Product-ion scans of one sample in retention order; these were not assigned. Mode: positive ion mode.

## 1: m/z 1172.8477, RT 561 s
strong (>30%): 184.0741 780.5525 781.5547 806.5684
medium (5-30%): 146.9826 597.4871 721.4802 782.5639 804.5516 807.5714

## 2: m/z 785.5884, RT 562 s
strong (>30%): 184.0740
medium (5-30%): 146.9824 185.0771 599.4965 723.4894 782.5624
weak (<5%): 783.5684

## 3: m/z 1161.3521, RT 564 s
strong (>30%): 184.0741 780.5521 781.5549
medium (5-30%): 146.9826 597.4875 721.4772 722.4824 758.5692 782.5618 806.5681

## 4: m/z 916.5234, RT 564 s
strong (>30%): 721.4765 780.5524 781.5576
medium (5-30%): 146.9830 575.5041 597.4844 722.4810 723.4941 782.5613 783.5768

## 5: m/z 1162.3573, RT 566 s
strong (>30%): 184.0740 780.5522 781.5547
medium (5-30%): 146.9825 597.4846 721.4785 722.4814 758.5685 782.5624 806.5667

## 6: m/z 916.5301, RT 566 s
strong (>30%): 780.5535 781.5598
medium (5-30%): 146.9822 575.5027 597.4884 598.4861 721.4782 722.4796 782.5630 783.5713

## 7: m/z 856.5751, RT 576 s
strong (>30%): 146.9822 184.0742 207.9990 673.5165 674.5201 797.5076 798.5111 856.5825
medium (5-30%): 651.5354 788.5552

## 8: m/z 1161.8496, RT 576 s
strong (>30%): 184.0740 780.5522 781.5561
medium (5-30%): 146.9827 597.4860 721.4784 758.5710 782.5656 784.5833 806.5698

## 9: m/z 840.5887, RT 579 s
strong (>30%): 184.0744 652.5361 781.5170 782.5193 840.5895
medium (5-30%): 146.9835 185.0766 651.5331 653.5456 657.5238

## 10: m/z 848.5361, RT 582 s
strong (>30%): 146.9823 721.4792 780.5526 781.5551
medium (5-30%): 575.5059 597.4882 598.4900 722.4843 723.4902 782.5630

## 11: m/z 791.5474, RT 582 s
strong (>30%): 184.0742
medium (5-30%): 146.9826 164.0089 185.0782 605.4902 649.5167 729.4824 730.4885 788.5588 789.5602

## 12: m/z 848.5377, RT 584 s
strong (>30%): 146.9826 721.4775 780.5526 781.5543 782.5629
medium (5-30%): 575.5018 597.4871 598.4904 722.4799 723.4902

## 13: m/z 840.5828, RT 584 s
strong (>30%): 146.9823 184.0736 652.5399 781.5150 840.5879
medium (5-30%): 651.5369 653.5484 657.5213 782.5202 837.6196

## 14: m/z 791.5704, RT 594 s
strong (>30%): 184.0742 731.4984
medium (5-30%): 146.9822 607.5057 729.4821 730.4861 732.5007 788.5554 789.5562 791.5744

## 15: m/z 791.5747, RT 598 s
strong (>30%): 146.9824 184.0742 731.4993
medium (5-30%): 185.0772 585.5266 607.5051 729.4862 732.5034 788.5549 791.5762

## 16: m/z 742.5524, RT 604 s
strong (>30%): 184.0739
medium (5-30%): 120.9669 146.9827 164.0093 185.0775 599.4992 603.5353 604.5386 683.4637 740.5182

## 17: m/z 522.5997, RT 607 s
strong (>30%): 522.5986
medium (5-30%): 520.5799

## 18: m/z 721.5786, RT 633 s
strong (>30%): 184.0741 397.2766 721.5782
medium (5-30%): 148.9975 164.0113 185.0761 226.9526 347.2920 398.2780 681.4888

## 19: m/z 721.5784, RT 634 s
strong (>30%): 184.0740 397.2766 721.5789
medium (5-30%): 226.9536 347.2917 398.2801 399.2755 577.5181
weak (<5%): 185.0799 578.5194

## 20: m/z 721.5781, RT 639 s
strong (>30%): 184.0746 397.2754 721.5777
medium (5-30%): 347.2918 398.2790 399.2740
weak (<5%): 164.0087 226.9518 681.4805

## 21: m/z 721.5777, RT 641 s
strong (>30%): 397.2757 721.5797
medium (5-30%): 184.0741 347.2920 398.2784 399.2757
weak (<5%): 226.9534

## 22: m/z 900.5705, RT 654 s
strong (>30%): 649.5179 773.5096 832.5841 833.5864
medium (5-30%): 86.0968 146.9825 627.5381 650.5195 774.5151 834.5876

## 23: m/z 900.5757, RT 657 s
strong (>30%): 649.5203 773.5107 832.5837 833.5856
medium (5-30%): 146.9825 627.5358 650.5244 774.5147 775.5127 834.5900

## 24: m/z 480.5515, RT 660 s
strong (>30%): 480.5497
medium (5-30%): 478.5388

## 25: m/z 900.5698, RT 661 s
strong (>30%): 649.5183 773.5094 832.5831 833.5874
medium (5-30%): 146.9815 650.5204 764.5598 774.5114 775.5157 834.5897

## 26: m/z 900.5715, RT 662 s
strong (>30%): 773.5114 832.5822 833.5875
medium (5-30%): 146.9818 226.9534 627.5338 649.5164 650.5228 774.5143 834.5924

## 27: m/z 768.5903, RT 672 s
strong (>30%): 184.0741
medium (5-30%): 146.9827 185.0781 226.9522 706.4871 707.4968 766.5686 768.5857
weak (<5%): 708.5041 765.5538

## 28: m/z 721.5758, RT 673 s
strong (>30%): 184.0740 397.2747 721.5782
medium (5-30%): 164.0086 226.9519 243.9451 311.2934 339.3275 398.2771 681.4769

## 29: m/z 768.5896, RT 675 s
strong (>30%): 184.0740
medium (5-30%): 146.9822 185.0777 226.9512 707.4958 766.5690 768.5820
weak (<5%): 362.9264 706.4830 708.5095

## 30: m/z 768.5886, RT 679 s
strong (>30%): 184.0738
medium (5-30%): 146.9824 185.0785 226.9522 706.4865 707.4982 708.4988 765.5571 766.5715 768.5919

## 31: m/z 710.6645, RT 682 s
strong (>30%): 311.2956 710.6664
medium (5-30%): 312.2992 325.3091 663.4535
weak (<5%): 551.3304

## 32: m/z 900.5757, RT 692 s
strong (>30%): 649.5170 773.5071 832.5827 833.5869
medium (5-30%): 86.0971 146.9818 226.9531 650.5186 774.5139 834.5904

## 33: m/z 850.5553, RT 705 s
strong (>30%): 146.9823 723.4935 782.5662 783.5691
medium (5-30%): 226.9502 577.5176 599.5012 724.4976 780.5520 784.5714

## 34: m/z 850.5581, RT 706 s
strong (>30%): 146.9821 599.4988 723.4933 782.5667 783.5678
medium (5-30%): 577.5161 600.5025 724.4960 780.5568 784.5735

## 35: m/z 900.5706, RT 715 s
strong (>30%): 773.5107 832.5855 833.5916
medium (5-30%): 86.0962 146.9818 226.9491 649.5187 650.5180 774.5171 834.5947

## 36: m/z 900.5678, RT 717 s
strong (>30%): 773.5138 832.5816 833.5870
medium (5-30%): 146.9826 226.9522 362.9282 649.5178 650.5226 774.5169 834.5933

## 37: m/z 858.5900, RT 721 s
strong (>30%): 146.9825 673.5186 674.5186 675.5342 676.5366 790.5755 797.5096 799.5222 856.5848 858.5977

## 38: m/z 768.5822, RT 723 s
strong (>30%): 184.0743
medium (5-30%): 146.9822 185.0780 226.9532 561.5262 706.4877 707.4979 708.5004 766.5743 768.5846

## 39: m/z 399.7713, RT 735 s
strong (>30%): 250.9412 331.2157 339.2217 357.2335
medium (5-30%): 125.0012 163.0165 232.9296 313.2057 337.2057 340.2283

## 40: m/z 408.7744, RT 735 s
strong (>30%): 232.9301 250.9387 313.2060 331.2166
medium (5-30%): 86.0970 163.0157 184.0728 214.9181 337.2055 339.2221

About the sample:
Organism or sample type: Mus musculus
Mass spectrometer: impact
Preparation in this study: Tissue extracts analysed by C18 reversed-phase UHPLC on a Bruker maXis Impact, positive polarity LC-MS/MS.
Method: C18 RP-UHPLC positive maXis Impact
Material: vagina
Treatment: GBS colonization
Keywords: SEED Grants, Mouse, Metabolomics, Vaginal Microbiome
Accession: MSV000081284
